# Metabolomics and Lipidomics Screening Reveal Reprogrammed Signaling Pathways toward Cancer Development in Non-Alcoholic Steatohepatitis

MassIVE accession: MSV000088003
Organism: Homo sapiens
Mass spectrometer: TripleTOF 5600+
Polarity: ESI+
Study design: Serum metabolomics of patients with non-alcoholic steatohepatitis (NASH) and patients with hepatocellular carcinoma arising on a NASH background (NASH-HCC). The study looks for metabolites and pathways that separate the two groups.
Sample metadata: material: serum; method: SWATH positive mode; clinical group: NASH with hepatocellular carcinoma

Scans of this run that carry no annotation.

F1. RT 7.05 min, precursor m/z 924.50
250.9205 -- 7, 900.5556 -- 4, 902.8201 -- 4, 903.5774 -- 5, 905.4827 -- 100, 906.2732 -- 5, 906.4880 -- 40, 907.4982 -- 12, 908.2648 -- 12, 908.5084 -- 13, 908.8684 -- 5, 909.7499 -- 4, 910.4997 -- 4, 912.3970 -- 5, 914.3416 -- 4, 918.4339 -- 4, 920.5060 -- 6, 922.8215 -- 4

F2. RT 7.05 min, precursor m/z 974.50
250.9191 -- 31, 867.5825 -- 25, 950.5947 -- 56, 956.0414 -- 47, 956.3737 -- 26, 961.4290 -- 50, 961.5068 -- 100, 962.1935 -- 27, 962.5275 -- 27, 963.5076 -- 73, 964.4725 -- 20, 964.4988 -- 20, 966.3351 -- 20, 968.8259 -- 27, 969.8107 -- 27, 972.5350 -- 40, 972.6274 -- 50, 972.7111 -- 47

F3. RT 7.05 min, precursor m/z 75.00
53.0026 -- 9, 53.0381 -- 4, 55.0553 -- 5, 56.0482 -- 4, 57.0344 -- 3, 57.0583 -- 2, 59.0510 -- 100, 60.0487 -- 14, 60.0818 -- 4, 61.0385 -- 17, 65.0397 -- 2, 69.0452 -- 21, 70.0643 -- 6, 72.0805 -- 8

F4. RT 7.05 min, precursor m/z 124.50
58.0642 -- 66, 59.0483 -- 21, 59.0705 -- 23, 65.0380 -- 18, 69.0688 -- 10, 70.0642 -- 9, 72.0784 -- 11, 73.0641 -- 12, 77.0377 -- 10, 79.0537 -- 13, 91.0530 -- 7, 107.0789 -- 12, 108.0783 -- 7, 114.0623 -- 10, 114.0904 -- 28, 118.0848 -- 100, 119.0844 -- 10, 121.0303 -- 14

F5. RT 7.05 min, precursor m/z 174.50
73.0617 -- 28, 107.0493 -- 28, 115.0546 -- 41, 118.0640 -- 42, 128.1081 -- 29, 135.0441 -- 69, 138.0680 -- 39, 143.0731 -- 44, 146.0617 -- 37, 149.0234 -- 91, 153.1273 -- 32, 157.0932 -- 38, 158.0954 -- 36, 159.0919 -- 30, 162.1125 -- 100, 163.0412 -- 43, 165.0739 -- 28, 170.0963 -- 30

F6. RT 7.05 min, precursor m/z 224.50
59.0605 -- 11, 60.0810 -- 8, 115.0546 -- 10, 117.0659 -- 9, 118.0663 -- 46, 119.0678 -- 7, 130.0658 -- 17, 142.0652 -- 12, 143.0737 -- 12, 144.0815 -- 24, 146.0605 -- 81, 147.0637 -- 14, 149.0241 -- 9, 159.0919 -- 7, 170.0613 -- 31, 188.0712 -- 100, 189.0752 -- 19, 205.1585 -- 11

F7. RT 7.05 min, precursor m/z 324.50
87.0444 -- 5, 89.0598 -- 73, 131.0717 -- 5, 133.0869 -- 100, 134.0900 -- 9, 175.1016 -- 7, 177.1138 -- 36, 188.0702 -- 14, 207.1186 -- 5, 221.1389 -- 14, 239.1515 -- 8, 246.1285 -- 12, 247.1438 -- 21, 250.9242 -- 7, 283.1768 -- 19, 315.1324 -- 7, 317.1198 -- 11, 321.1327 -- 10

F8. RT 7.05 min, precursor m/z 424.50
133.0844 -- 34, 223.0844 -- 22, 234.9453 -- 35, 250.9166 -- 28, 351.1997 -- 23, 391.1924 -- 23, 401.2333 -- 53, 402.2233 -- 22, 404.2148 -- 45, 405.1483 -- 78, 406.1659 -- 23, 407.1672 -- 28, 411.2211 -- 100, 412.2314 -- 21, 415.1023 -- 24, 418.2687 -- 28, 419.1731 -- 21, 421.1752 -- 24

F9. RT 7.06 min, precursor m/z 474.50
120.0800 -- 30, 190.1244 -- 16, 233.1655 -- 31, 261.1576 -- 31, 341.0178 -- 68, 342.0223 -- 18, 429.0892 -- 39, 430.0904 -- 26, 445.1169 -- 73, 445.2610 -- 34, 446.1225 -- 34, 447.1196 -- 20, 453.2432 -- 72, 453.7446 -- 26, 463.2863 -- 100, 464.2384 -- 26, 464.2970 -- 22, 469.1980 -- 21

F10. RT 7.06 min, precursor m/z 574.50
485.2543 -- 24, 505.3087 -- 22, 551.4917 -- 23, 553.2363 -- 46, 554.2414 -- 30, 555.2332 -- 100, 556.2630 -- 33, 557.2109 -- 26, 557.2678 -- 31, 559.2891 -- 41, 561.2679 -- 51, 564.2863 -- 21, 567.2173 -- 24, 569.2103 -- 32, 570.2253 -- 22, 571.2215 -- 21, 571.2755 -- 20, 572.3452 -- 23

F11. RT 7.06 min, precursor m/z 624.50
221.0835 -- 11, 250.9180 -- 12, 355.0697 -- 35, 356.0693 -- 10, 531.3112 -- 11, 572.3427 -- 10, 598.3678 -- 15, 610.1839 -- 61, 610.2991 -- 13, 611.1906 -- 36, 611.3074 -- 10, 612.1805 -- 23, 612.3357 -- 11, 613.1840 -- 14, 614.3396 -- 13, 616.3694 -- 100, 617.3710 -- 39, 618.3828 -- 11

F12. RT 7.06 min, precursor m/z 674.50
250.9138 -- 13, 341.0236 -- 9, 355.0733 -- 10, 616.3594 -- 17, 617.3663 -- 8, 638.3566 -- 13, 654.3322 -- 100, 655.3279 -- 42, 656.3564 -- 100, 657.3615 -- 26, 658.3631 -- 20, 659.2746 -- 16, 662.3712 -- 11, 668.3553 -- 8, 669.3138 -- 9, 670.3391 -- 44, 671.3344 -- 23, 672.3360 -- 70

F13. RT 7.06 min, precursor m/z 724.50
250.9157 -- 78, 638.3566 -- 44, 642.3776 -- 48, 700.3989 -- 46, 701.2760 -- 50, 701.3667 -- 40, 706.2850 -- 41, 707.3956 -- 51, 709.3417 -- 46, 709.4184 -- 38, 710.3931 -- 71, 711.3744 -- 62, 712.3400 -- 49, 712.6344 -- 41, 715.4061 -- 67, 717.4229 -- 100, 719.3840 -- 56, 721.4303 -- 56

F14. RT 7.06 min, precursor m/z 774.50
250.9165 -- 38, 751.4210 -- 28, 753.4332 -- 41, 755.4029 -- 52, 756.3701 -- 27, 758.2326 -- 52, 758.4105 -- 71, 759.2304 -- 47, 760.2534 -- 27, 761.2350 -- 27, 763.4512 -- 27, 764.4294 -- 27, 765.4103 -- 100, 766.4229 -- 35, 767.4360 -- 80, 768.4427 -- 59, 769.5233 -- 25, 771.3749 -- 29

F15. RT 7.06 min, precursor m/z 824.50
114.8932 -- 30, 250.9173 -- 100, 355.0731 -- 32, 462.8797 -- 30, 503.1036 -- 34, 551.5150 -- 28, 577.5125 -- 31, 749.4361 -- 27, 803.4089 -- 39, 805.4196 -- 43, 806.4246 -- 96, 808.4406 -- 51, 810.4453 -- 39, 810.8984 -- 26, 811.3973 -- 37, 812.4579 -- 26, 814.2691 -- 43, 819.3222 -- 28

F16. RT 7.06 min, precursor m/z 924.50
250.9241 -- 7, 603.5222 -- 5, 874.3968 -- 6, 900.7675 -- 6, 902.8243 -- 7, 903.5925 -- 6, 904.8423 -- 4, 905.4844 -- 100, 906.4274 -- 15, 906.4883 -- 49, 907.2087 -- 5, 907.4607 -- 11, 907.5332 -- 9, 908.2214 -- 5, 909.4390 -- 5, 910.4548 -- 8, 914.8329 -- 8, 916.6335 -- 12

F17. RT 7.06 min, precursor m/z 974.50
250.9153 -- 45, 765.3942 -- 41, 939.5469 -- 35, 952.5823 -- 41, 954.9461 -- 41, 957.9453 -- 46, 961.5078 -- 100, 961.8512 -- 59, 962.5415 -- 51, 964.0317 -- 36, 964.4633 -- 36, 964.5273 -- 33, 965.4266 -- 54, 965.7640 -- 31, 966.8488 -- 51, 968.4171 -- 31, 969.2127 -- 39, 972.6029 -- 65

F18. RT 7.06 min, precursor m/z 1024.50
250.9179 -- 60, 914.4030 -- 48, 1001.7072 -- 80, 1002.1319 -- 50, 1004.3013 -- 40, 1004.5340 -- 40, 1005.7339 -- 60, 1006.3360 -- 45, 1009.4905 -- 40, 1009.9213 -- 60, 1010.5587 -- 50, 1010.6754 -- 70, 1011.4388 -- 100, 1014.3152 -- 40, 1018.4844 -- 50, 1019.5084 -- 60, 1019.8504 -- 60, 1020.8564 -- 40

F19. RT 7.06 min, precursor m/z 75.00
53.0012 -- 8, 53.0376 -- 3, 55.0535 -- 5, 56.0510 -- 3, 58.0331 -- 3, 58.0580 -- 4, 59.0496 -- 100, 60.0429 -- 12, 60.0801 -- 3, 61.0310 -- 15, 69.0440 -- 20, 70.0651 -- 3, 72.0427 -- 3, 72.0797 -- 3

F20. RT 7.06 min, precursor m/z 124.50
58.0650 -- 68, 59.0500 -- 39, 59.0723 -- 21, 65.0386 -- 17, 69.0697 -- 8, 70.0650 -- 8, 73.0641 -- 18, 77.0402 -- 13, 79.0542 -- 9, 81.0684 -- 12, 91.0567 -- 11, 111.0802 -- 9, 114.0915 -- 25, 117.0648 -- 10, 118.0864 -- 100, 119.0884 -- 12, 121.0295 -- 17, 122.0957 -- 9

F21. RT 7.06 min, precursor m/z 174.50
69.0689 -- 15, 70.0642 -- 19, 73.0643 -- 15, 91.0523 -- 21, 110.0690 -- 25, 115.0523 -- 18, 118.0647 -- 35, 121.0301 -- 15, 133.0631 -- 23, 135.0450 -- 32, 138.0670 -- 100, 139.0714 -- 17, 143.0737 -- 15, 144.0776 -- 15, 146.0609 -- 25, 149.0233 -- 64, 162.1114 -- 41, 163.0402 -- 18

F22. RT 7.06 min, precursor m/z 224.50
59.0605 -- 9, 115.0540 -- 9, 117.0647 -- 12, 118.0659 -- 38, 130.0663 -- 11, 142.0671 -- 10, 143.0737 -- 11, 144.0823 -- 22, 145.0932 -- 7, 146.0611 -- 65, 147.0650 -- 12, 149.0239 -- 13, 159.0937 -- 9, 170.0609 -- 24, 188.0710 -- 100, 189.0750 -- 14, 205.1591 -- 11, 220.1800 -- 6

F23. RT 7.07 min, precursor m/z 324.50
89.0593 -- 77, 131.0703 -- 8, 133.0872 -- 100, 134.0897 -- 6, 177.1124 -- 57, 188.0721 -- 20, 221.1387 -- 15, 239.1506 -- 11, 246.1243 -- 13, 247.1448 -- 15, 283.1759 -- 23, 297.1602 -- 9, 301.1413 -- 7, 305.1586 -- 9, 309.1890 -- 13, 317.1162 -- 10, 319.1196 -- 7, 321.1340 -- 11

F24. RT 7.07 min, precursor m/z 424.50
89.0604 -- 22, 133.0863 -- 37, 173.0838 -- 21, 177.1107 -- 27, 185.1166 -- 31, 217.1059 -- 23, 221.0877 -- 26, 250.9207 -- 29, 295.1013 -- 22, 351.2049 -- 21, 401.2353 -- 34, 404.2159 -- 34, 405.1597 -- 61, 411.2193 -- 100, 412.2299 -- 32, 415.2188 -- 24, 419.3317 -- 21, 421.1723 -- 36

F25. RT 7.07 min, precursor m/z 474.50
120.0809 -- 24, 147.0651 -- 20, 190.1220 -- 19, 221.0860 -- 18, 233.1652 -- 31, 341.0176 -- 65, 342.0265 -- 25, 343.0195 -- 22, 369.1268 -- 18, 429.0893 -- 40, 430.0894 -- 19, 445.1210 -- 57, 445.2726 -- 43, 446.1156 -- 23, 447.1245 -- 21, 453.2452 -- 38, 463.2909 -- 100, 464.2928 -- 33

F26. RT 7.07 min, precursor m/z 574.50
250.9174 -- 31, 543.2410 -- 17, 553.2408 -- 47, 555.2273 -- 100, 557.2367 -- 23, 557.2939 -- 20, 558.2625 -- 22, 558.3073 -- 16, 559.2531 -- 23, 561.2686 -- 16, 561.3123 -- 31, 562.2933 -- 33, 563.2808 -- 21, 565.3165 -- 16, 567.2154 -- 29, 569.2271 -- 39, 571.2381 -- 26, 572.3409 -- 56

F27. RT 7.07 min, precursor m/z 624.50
221.0807 -- 8, 250.9156 -- 8, 281.0497 -- 10, 355.0694 -- 27, 356.0729 -- 12, 531.3129 -- 8, 610.1764 -- 61, 610.3265 -- 13, 611.1802 -- 37, 612.1776 -- 21, 612.3317 -- 12, 613.1774 -- 15, 613.2869 -- 8, 614.1804 -- 10, 614.3571 -- 21, 615.2405 -- 14, 616.3699 -- 100, 617.3694 -- 40

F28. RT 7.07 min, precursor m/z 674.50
250.9161 -- 12, 341.0167 -- 10, 355.0754 -- 11, 429.0860 -- 26, 616.3715 -- 23, 617.3736 -- 16, 651.3276 -- 11, 654.3337 -- 94, 655.3459 -- 47, 656.3647 -- 100, 657.2754 -- 15, 657.3574 -- 26, 658.3414 -- 20, 666.3452 -- 16, 668.3641 -- 18, 670.3436 -- 50, 671.3462 -- 36, 672.3310 -- 52

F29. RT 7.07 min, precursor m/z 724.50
250.9222 -- 90, 513.2881 -- 50, 638.3539 -- 73, 640.3519 -- 73, 654.3226 -- 56, 683.4235 -- 47, 705.3634 -- 44, 708.6783 -- 55, 709.3207 -- 44, 710.4464 -- 80, 713.3138 -- 59, 714.2897 -- 44, 715.4426 -- 59, 716.3112 -- 44, 717.4284 -- 100, 720.3844 -- 44, 721.3073 -- 85, 721.3908 -- 52

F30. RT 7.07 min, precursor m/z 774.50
250.9218 -- 33, 750.4349 -- 27, 751.4245 -- 30, 753.4190 -- 38, 754.4451 -- 25, 758.2349 -- 52, 758.4281 -- 44, 759.2306 -- 50, 759.4288 -- 30, 760.2303 -- 44, 761.3047 -- 30, 763.3985 -- 38, 765.4182 -- 73, 766.4127 -- 87, 767.4326 -- 100, 768.4409 -- 66, 769.4115 -- 30, 770.4948 -- 37

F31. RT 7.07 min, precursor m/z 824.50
112.8937 -- 42, 250.9197 -- 100, 462.8930 -- 40, 551.4963 -- 35, 577.5206 -- 59, 732.4003 -- 57, 749.4084 -- 51, 801.3455 -- 33, 804.6591 -- 33, 806.3919 -- 66, 808.4291 -- 50, 808.6647 -- 30, 811.4297 -- 60, 812.3402 -- 40, 813.4256 -- 53, 814.4391 -- 46, 814.6366 -- 53, 820.4656 -- 60

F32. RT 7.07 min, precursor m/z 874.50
112.8938 -- 34, 250.9156 -- 52, 748.3933 -- 41, 790.4054 -- 51, 838.5301 -- 29, 850.5090 -- 35, 851.7002 -- 29, 852.0629 -- 52, 852.4044 -- 35, 852.4662 -- 35, 853.4882 -- 29, 861.4959 -- 41, 863.7025 -- 29, 864.4858 -- 27, 865.4714 -- 41, 867.4686 -- 100, 867.5555 -- 27, 872.7990 -- 23

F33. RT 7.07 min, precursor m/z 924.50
250.9178 -- 9, 873.7672 -- 7, 902.4135 -- 6, 902.8506 -- 10, 904.5092 -- 9, 905.4842 -- 100, 906.2686 -- 10, 906.4896 -- 52, 906.5588 -- 12, 907.2437 -- 10, 907.4685 -- 6, 908.2563 -- 13, 909.4013 -- 12, 916.4604 -- 10, 917.4895 -- 14, 920.6064 -- 5, 922.0336 -- 7, 922.4948 -- 10

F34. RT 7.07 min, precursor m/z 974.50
250.9220 -- 51, 951.4471 -- 33, 956.4183 -- 37, 956.4595 -- 66, 958.5071 -- 37, 960.5237 -- 37, 961.5148 -- 33, 961.8693 -- 44, 962.1851 -- 33, 962.5235 -- 44, 963.5099 -- 95, 963.8442 -- 59, 964.3446 -- 100, 964.4713 -- 73, 965.4548 -- 51, 966.4547 -- 66, 970.7003 -- 29, 972.5932 -- 74

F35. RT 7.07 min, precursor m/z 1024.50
112.8983 -- 24, 250.9189 -- 62, 1001.7177 -- 100, 1002.3123 -- 36, 1002.7262 -- 46, 1003.5953 -- 25, 1005.9210 -- 41, 1009.1179 -- 28, 1009.5167 -- 26, 1009.7125 -- 59, 1010.2759 -- 26, 1010.4699 -- 26, 1010.8380 -- 46, 1013.8710 -- 31, 1014.3143 -- 33, 1016.3630 -- 44, 1016.5844 -- 46, 1018.7378 -- 36

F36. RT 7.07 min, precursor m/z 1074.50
250.9152 -- 63, 905.4579 -- 54, 978.3624 -- 72, 1037.4568 -- 41, 1056.3051 -- 50, 1056.6860 -- 75, 1058.2133 -- 33, 1058.9688 -- 67, 1062.3124 -- 100, 1062.3953 -- 33, 1063.4542 -- 42, 1066.2838 -- 42, 1066.4406 -- 33, 1066.6620 -- 33, 1066.7450 -- 42, 1070.3643 -- 33, 1071.5104 -- 33, 1072.4698 -- 93

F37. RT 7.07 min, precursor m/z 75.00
50.0137 -- 2, 51.0250 -- 3, 53.0023 -- 9, 53.0398 -- 5, 55.0539 -- 5, 56.0500 -- 5, 57.0553 -- 3, 58.0640 -- 3, 59.0508 -- 100, 60.0491 -- 6, 60.0799 -- 8, 61.0338 -- 11, 69.0451 -- 11, 70.0660 -- 4, 72.0451 -- 2, 72.0809 -- 4, 73.0653 -- 8

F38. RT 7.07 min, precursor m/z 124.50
55.0540 -- 11, 58.0652 -- 66, 59.0494 -- 29, 59.0734 -- 21, 65.0388 -- 20, 70.0649 -- 8, 73.0662 -- 11, 77.0388 -- 18, 79.0537 -- 8, 91.0538 -- 7, 109.0096 -- 11, 113.1059 -- 7, 114.0694 -- 10, 114.0933 -- 12, 118.0871 -- 100, 119.0890 -- 8, 121.0299 -- 7, 122.0975 -- 10

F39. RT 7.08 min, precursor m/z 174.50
69.0420 -- 6, 70.0659 -- 10, 83.0607 -- 8, 110.0727 -- 18, 118.0659 -- 11, 123.0419 -- 9, 133.0653 -- 8, 135.0451 -- 8, 136.0665 -- 8, 138.0676 -- 100, 139.0713 -- 9, 146.0605 -- 13, 149.0241 -- 19, 151.1023 -- 7, 158.0952 -- 6, 159.0864 -- 7, 162.1137 -- 16, 163.0524 -- 8

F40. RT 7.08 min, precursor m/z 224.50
59.0608 -- 11, 60.0810 -- 7, 115.0538 -- 11, 117.0634 -- 8, 118.0650 -- 41, 119.0687 -- 9, 130.0653 -- 15, 142.0646 -- 11, 143.0722 -- 11, 144.0795 -- 23, 146.0591 -- 70, 147.0607 -- 9, 149.0227 -- 10, 159.0819 -- 12, 170.0590 -- 25, 188.0706 -- 100, 189.0733 -- 19, 205.1574 -- 10

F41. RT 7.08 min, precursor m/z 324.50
89.0577 -- 70, 133.0842 -- 100, 135.0963 -- 9, 146.0561 -- 10, 177.1109 -- 61, 188.0694 -- 15, 195.1216 -- 8, 221.1364 -- 25, 239.1461 -- 13, 246.1214 -- 14, 247.1418 -- 21, 283.1733 -- 31, 301.1370 -- 12, 305.1533 -- 11, 315.1342 -- 16, 319.1290 -- 8, 320.1904 -- 10, 321.1261 -- 12

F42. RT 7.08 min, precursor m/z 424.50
133.0856 -- 32, 173.0833 -- 14, 207.0351 -- 17, 217.1098 -- 23, 221.0856 -- 18, 234.9442 -- 18, 250.9187 -- 23, 295.1103 -- 16, 351.2079 -- 21, 401.2359 -- 22, 404.2220 -- 28, 405.1514 -- 40, 409.2098 -- 15, 411.2214 -- 100, 412.2309 -- 21, 415.1036 -- 14, 416.1138 -- 14, 420.1910 -- 19

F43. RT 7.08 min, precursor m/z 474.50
221.0866 -- 14, 233.1665 -- 19, 261.1606 -- 21, 341.0222 -- 43, 429.0873 -- 46, 445.1235 -- 51, 445.2713 -- 26, 446.1226 -- 35, 447.1185 -- 18, 451.1903 -- 14, 453.2473 -- 61, 453.7509 -- 20, 454.2511 -- 17, 462.2643 -- 14, 463.1660 -- 15, 463.2943 -- 100, 464.2976 -- 37, 469.2050 -- 15

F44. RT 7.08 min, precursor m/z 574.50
234.9446 -- 14, 250.9145 -- 23, 553.2289 -- 26, 554.2508 -- 20, 555.2374 -- 100, 556.2322 -- 20, 557.2510 -- 36, 559.2805 -- 56, 560.2711 -- 13, 561.2631 -- 24, 562.3226 -- 12, 564.2938 -- 13, 568.2131 -- 17, 569.2184 -- 54, 570.2141 -- 15, 571.1321 -- 16, 571.2253 -- 39, 572.3359 -- 58

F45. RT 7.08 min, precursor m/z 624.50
221.0816 -- 10, 250.9165 -- 7, 281.0512 -- 9, 355.0681 -- 31, 356.0685 -- 15, 357.0711 -- 10, 553.2999 -- 8, 610.1862 -- 44, 611.1834 -- 38, 612.1731 -- 32, 612.3428 -- 8, 613.1871 -- 10, 613.3135 -- 10, 614.3600 -- 17, 615.3615 -- 10, 616.3684 -- 100, 617.3696 -- 43, 618.3817 -- 10

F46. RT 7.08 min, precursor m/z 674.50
250.9206 -- 13, 616.3659 -- 18, 617.3921 -- 9, 639.3661 -- 8, 650.3235 -- 9, 651.3159 -- 11, 654.3354 -- 97, 655.3433 -- 38, 656.3638 -- 100, 657.3672 -- 29, 658.3210 -- 10, 658.3652 -- 12, 661.2756 -- 9, 664.3254 -- 8, 667.3749 -- 10, 670.3301 -- 43, 671.3264 -- 12, 672.3306 -- 74

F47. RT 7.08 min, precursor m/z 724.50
250.9182 -- 100, 638.3469 -- 41, 642.3780 -- 35, 700.4118 -- 39, 701.2493 -- 37, 701.3482 -- 39, 702.3292 -- 37, 706.4620 -- 31, 708.3990 -- 37, 710.3820 -- 59, 712.6313 -- 31, 716.3732 -- 37, 716.6784 -- 31, 717.3257 -- 43, 717.4155 -- 60, 719.2760 -- 41, 721.3926 -- 43, 722.3727 -- 37

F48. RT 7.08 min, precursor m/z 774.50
250.9176 -- 31, 523.4645 -- 17, 751.4278 -- 27, 751.5569 -- 20, 753.4200 -- 42, 754.4118 -- 44, 755.3780 -- 49, 758.2266 -- 61, 758.4156 -- 27, 760.2192 -- 60, 761.2054 -- 23, 763.2866 -- 17, 765.4119 -- 100, 766.4137 -- 63, 767.4247 -- 89, 768.4225 -- 41, 769.4250 -- 22, 771.3876 -- 18

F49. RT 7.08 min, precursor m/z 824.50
250.9161 -- 71, 638.3347 -- 69, 794.4205 -- 43, 802.3577 -- 37, 804.3306 -- 43, 805.3402 -- 56, 807.3867 -- 56, 808.3797 -- 37, 808.7744 -- 78, 809.3006 -- 37, 809.4318 -- 100, 812.4476 -- 50, 813.4408 -- 40, 814.6124 -- 31, 815.3778 -- 37, 817.2183 -- 43, 819.3751 -- 72, 821.3904 -- 38

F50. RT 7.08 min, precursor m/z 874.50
112.8943 -- 41, 250.9169 -- 79, 251.9234 -- 46, 252.9087 -- 44, 284.0879 -- 51, 462.8741 -- 35, 577.5216 -- 39, 579.5462 -- 56, 838.5178 -- 40, 850.7855 -- 56, 851.4324 -- 88, 852.4334 -- 100, 862.4232 -- 48, 863.4922 -- 36, 863.9972 -- 56, 864.4580 -- 40, 865.3801 -- 61, 866.6975 -- 64

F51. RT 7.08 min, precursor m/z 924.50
250.9129 -- 9, 650.6532 -- 12, 904.2770 -- 6, 905.4847 -- 100, 906.2742 -- 27, 906.4203 -- 12, 906.4949 -- 78, 907.5006 -- 24, 908.2563 -- 11, 908.5543 -- 6, 909.4471 -- 14, 911.5108 -- 11, 918.4038 -- 9, 919.4413 -- 8, 919.6854 -- 12, 920.5195 -- 7, 921.4293 -- 6, 922.0296 -- 6

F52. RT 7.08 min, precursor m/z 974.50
250.9164 -- 78, 284.0790 -- 34, 876.4688 -- 30, 951.3870 -- 34, 953.2066 -- 48, 954.0090 -- 61, 954.3842 -- 82, 961.5350 -- 68, 961.8638 -- 100, 961.9993 -- 27, 962.2095 -- 62, 962.4373 -- 61, 962.8448 -- 55, 963.4803 -- 69, 964.4921 -- 41, 966.5073 -- 34, 968.0475 -- 31, 972.5535 -- 42

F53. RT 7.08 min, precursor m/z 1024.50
112.8959 -- 47, 250.9206 -- 75, 252.9193 -- 31, 1001.7193 -- 62, 1001.9138 -- 78, 1004.3962 -- 37, 1009.5209 -- 75, 1009.7338 -- 50, 1009.9185 -- 97, 1010.1216 -- 98, 1010.3107 -- 38, 1010.3801 -- 44, 1010.5162 -- 38, 1014.5231 -- 31, 1017.5446 -- 100, 1018.3411 -- 44, 1018.5349 -- 38, 1022.5044 -- 85

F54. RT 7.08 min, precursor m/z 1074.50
112.8932 -- 18, 250.9224 -- 34, 894.3966 -- 19, 905.4581 -- 100, 906.4611 -- 32, 987.3366 -- 20, 996.3340 -- 27, 1018.2690 -- 48, 1026.8583 -- 27, 1053.0167 -- 28, 1053.3610 -- 42, 1058.2933 -- 35, 1062.4137 -- 28, 1064.4308 -- 14, 1066.2654 -- 14, 1066.6482 -- 21, 1068.8170 -- 21, 1070.3529 -- 21

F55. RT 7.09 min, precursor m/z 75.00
53.0009 -- 9, 53.0371 -- 4, 55.0531 -- 4, 58.0680 -- 3, 59.0484 -- 100, 59.8578 -- 2, 60.0437 -- 9, 60.0784 -- 3, 61.0313 -- 9, 62.0385 -- 2, 69.0428 -- 22, 70.0612 -- 4, 72.0791 -- 4

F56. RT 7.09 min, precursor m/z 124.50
56.0506 -- 9, 58.0651 -- 56, 59.0495 -- 28, 59.0724 -- 24, 65.0391 -- 18, 70.0650 -- 8, 72.0802 -- 8, 73.0657 -- 12, 77.0387 -- 10, 91.0546 -- 11, 93.0683 -- 7, 95.0537 -- 6, 107.0665 -- 8, 114.0923 -- 11, 118.0876 -- 100, 119.0910 -- 14, 121.0293 -- 16, 121.0929 -- 8

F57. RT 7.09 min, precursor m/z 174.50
69.0455 -- 6, 79.0550 -- 4, 83.0610 -- 6, 91.0548 -- 4, 110.0717 -- 13, 115.0524 -- 4, 118.0650 -- 7, 120.0795 -- 5, 123.0436 -- 9, 128.0529 -- 4, 135.0432 -- 5, 138.0653 -- 100, 139.0674 -- 12, 143.0734 -- 4, 149.0233 -- 13, 162.1104 -- 11, 163.0394 -- 6, 169.1227 -- 5

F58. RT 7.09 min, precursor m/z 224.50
59.0608 -- 12, 115.0536 -- 9, 117.0648 -- 13, 118.0650 -- 38, 130.0632 -- 12, 142.0653 -- 11, 143.0738 -- 12, 144.0800 -- 20, 145.0895 -- 7, 146.0601 -- 69, 147.0614 -- 8, 149.0231 -- 11, 159.0874 -- 8, 170.0603 -- 25, 188.0716 -- 100, 189.0735 -- 18, 205.1598 -- 14, 220.1818 -- 6

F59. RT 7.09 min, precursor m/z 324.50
89.0599 -- 68, 133.0871 -- 100, 137.0605 -- 9, 146.0613 -- 9, 177.1137 -- 61, 188.0749 -- 15, 221.1392 -- 18, 239.1487 -- 11, 246.1234 -- 19, 247.1385 -- 20, 250.9226 -- 9, 255.1161 -- 12, 265.1677 -- 14, 283.1778 -- 23, 305.1614 -- 9, 309.1931 -- 9, 315.1373 -- 13, 321.1320 -- 11

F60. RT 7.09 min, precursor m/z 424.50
73.0441 -- 23, 87.0434 -- 38, 89.0582 -- 46, 99.0409 -- 25, 112.8923 -- 18, 133.0865 -- 23, 147.0638 -- 18, 149.0251 -- 21, 207.0320 -- 33, 221.0861 -- 32, 250.9171 -- 31, 295.1027 -- 25, 401.2395 -- 32, 404.2122 -- 25, 405.1523 -- 35, 411.2192 -- 100, 412.2305 -- 21, 413.2697 -- 21

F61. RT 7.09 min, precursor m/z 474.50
120.0793 -- 18, 147.0648 -- 22, 233.1622 -- 23, 261.1580 -- 19, 341.0174 -- 60, 342.0143 -- 20, 429.0913 -- 51, 430.0911 -- 19, 445.1194 -- 87, 445.2663 -- 45, 446.1216 -- 34, 447.1235 -- 25, 453.2421 -- 57, 453.7466 -- 26, 463.1508 -- 21, 463.2881 -- 100, 464.2325 -- 21, 464.2923 -- 26

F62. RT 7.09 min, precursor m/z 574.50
552.2125 -- 13, 553.2283 -- 19, 554.2363 -- 15, 555.2427 -- 100, 556.2526 -- 34, 557.2484 -- 61, 559.2375 -- 15, 559.2883 -- 20, 560.2829 -- 23, 561.2875 -- 21, 562.2698 -- 33, 563.2891 -- 24, 564.3275 -- 14, 567.2273 -- 18, 569.2227 -- 28, 570.2313 -- 22, 571.2339 -- 18, 572.3461 -- 36

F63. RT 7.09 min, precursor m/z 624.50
281.0537 -- 15, 355.0711 -- 44, 356.0701 -- 12, 400.9887 -- 12, 531.3146 -- 9, 599.3620 -- 9, 610.1855 -- 45, 610.3007 -- 11, 611.1934 -- 30, 612.1920 -- 19, 612.3402 -- 15, 613.1938 -- 9, 614.3053 -- 9, 614.3504 -- 15, 616.1600 -- 8, 616.3701 -- 100, 617.3631 -- 30, 619.3880 -- 10

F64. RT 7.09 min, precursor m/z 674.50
250.9169 -- 9, 616.3779 -- 15, 617.3678 -- 16, 638.3553 -- 10, 650.3290 -- 13, 651.3249 -- 12, 654.3399 -- 100, 655.2355 -- 9, 655.3420 -- 21, 656.3610 -- 79, 657.3676 -- 33, 658.3743 -- 17, 659.2643 -- 9, 660.2572 -- 9, 668.3796 -- 12, 670.3402 -- 55, 671.3448 -- 21, 672.3298 -- 82

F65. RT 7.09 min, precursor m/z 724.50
114.8884 -- 50, 250.9184 -- 100, 624.3611 -- 53, 638.3458 -- 99, 654.3196 -- 57, 656.3397 -- 68, 683.4193 -- 58, 698.3784 -- 66, 703.2797 -- 88, 706.3203 -- 56, 710.2582 -- 52, 710.8765 -- 74, 713.3778 -- 82, 715.2900 -- 52, 715.4185 -- 86, 717.4332 -- 82, 719.3599 -- 90, 721.4091 -- 60

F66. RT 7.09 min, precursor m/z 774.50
250.9160 -- 13, 727.4260 -- 15, 750.4012 -- 14, 750.4560 -- 22, 753.4001 -- 36, 754.3508 -- 14, 755.3740 -- 23, 758.2312 -- 46, 758.4225 -- 22, 759.2342 -- 18, 760.2318 -- 13, 761.2049 -- 20, 765.4096 -- 71, 765.4606 -- 20, 766.4141 -- 45, 767.4270 -- 100, 768.4152 -- 49, 769.4528 -- 14

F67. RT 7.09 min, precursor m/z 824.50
250.9227 -- 100, 355.0683 -- 46, 382.8179 -- 48, 542.5901 -- 32, 551.4950 -- 41, 674.8149 -- 54, 701.4122 -- 37, 736.5577 -- 38, 801.3456 -- 94, 801.4617 -- 39, 806.4856 -- 40, 809.4303 -- 79, 812.3941 -- 40, 813.3806 -- 30, 813.8358 -- 40, 821.4113 -- 50, 822.7798 -- 40

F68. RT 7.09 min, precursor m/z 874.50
250.9215 -- 70, 852.0618 -- 69, 852.4798 -- 69, 852.7947 -- 100, 853.3767 -- 81, 853.5381 -- 56, 858.4656 -- 62, 861.5149 -- 100, 863.2182 -- 81, 863.4824 -- 85, 863.9847 -- 69, 864.3663 -- 72, 865.4876 -- 97, 866.4643 -- 75, 868.4707 -- 63, 871.7658 -- 56, 872.0035 -- 69, 872.2683 -- 69

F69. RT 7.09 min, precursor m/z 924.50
112.8935 -- 4, 250.9204 -- 12, 462.8655 -- 5, 732.7606 -- 5, 887.8088 -- 7, 903.5056 -- 5, 905.3347 -- 6, 905.4893 -- 100, 906.2374 -- 4, 906.2792 -- 7, 906.4847 -- 49, 906.8153 -- 4, 907.2660 -- 17, 907.5001 -- 13, 908.4760 -- 6, 912.2712 -- 12, 920.5287 -- 4, 922.0076 -- 12

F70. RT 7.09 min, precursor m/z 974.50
250.9186 -- 89, 776.4376 -- 28, 781.4459 -- 31, 907.8831 -- 30, 950.5327 -- 31, 952.6238 -- 38, 956.4534 -- 35, 957.5118 -- 69, 960.5645 -- 31, 961.8570 -- 77, 962.1830 -- 77, 963.5269 -- 77, 964.3296 -- 70, 965.4860 -- 54, 965.9839 -- 100, 967.5187 -- 97, 967.8263 -- 31, 972.5681 -- 31

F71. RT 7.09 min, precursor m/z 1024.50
250.9174 -- 82, 877.4039 -- 60, 982.4673 -- 63, 1001.5080 -- 32, 1001.9130 -- 36, 1002.3196 -- 50, 1006.0992 -- 35, 1009.5347 -- 86, 1009.7293 -- 79, 1009.9232 -- 75, 1010.1332 -- 68, 1010.3112 -- 79, 1010.9225 -- 43, 1016.5678 -- 36, 1017.5856 -- 36, 1017.6938 -- 36, 1018.3246 -- 100, 1019.4696 -- 29

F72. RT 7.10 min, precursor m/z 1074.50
112.8926 -- 48, 250.9138 -- 55, 942.1828 -- 52, 1052.3263 -- 89, 1052.6882 -- 44, 1053.4912 -- 67, 1055.1182 -- 100, 1055.4536 -- 67, 1060.8002 -- 67, 1064.4902 -- 45, 1064.6765 -- 67, 1064.8544 -- 50, 1066.2761 -- 56, 1070.2087 -- 45, 1070.5228 -- 85, 1071.4934 -- 45, 1072.4366 -- 45, 1072.6448 -- 34

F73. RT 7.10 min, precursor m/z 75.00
51.0227 -- 3, 53.0015 -- 15, 53.0362 -- 2, 55.0538 -- 7, 56.0472 -- 6, 57.0550 -- 2, 58.0277 -- 3, 58.8742 -- 3, 59.0491 -- 100, 60.0437 -- 10, 60.0791 -- 7, 61.0376 -- 11, 62.9849 -- 3, 65.0394 -- 3, 67.0489 -- 5, 69.0436 -- 12

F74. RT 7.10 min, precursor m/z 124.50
55.0541 -- 13, 58.0654 -- 78, 59.0504 -- 41, 59.0735 -- 21, 65.0395 -- 22, 70.0660 -- 13, 72.0818 -- 9, 73.0656 -- 13, 77.0402 -- 8, 91.0539 -- 10, 93.0655 -- 12, 103.0539 -- 10, 109.0107 -- 8, 114.0916 -- 14, 118.0887 -- 100, 119.0926 -- 8, 121.0292 -- 19, 122.0990 -- 11
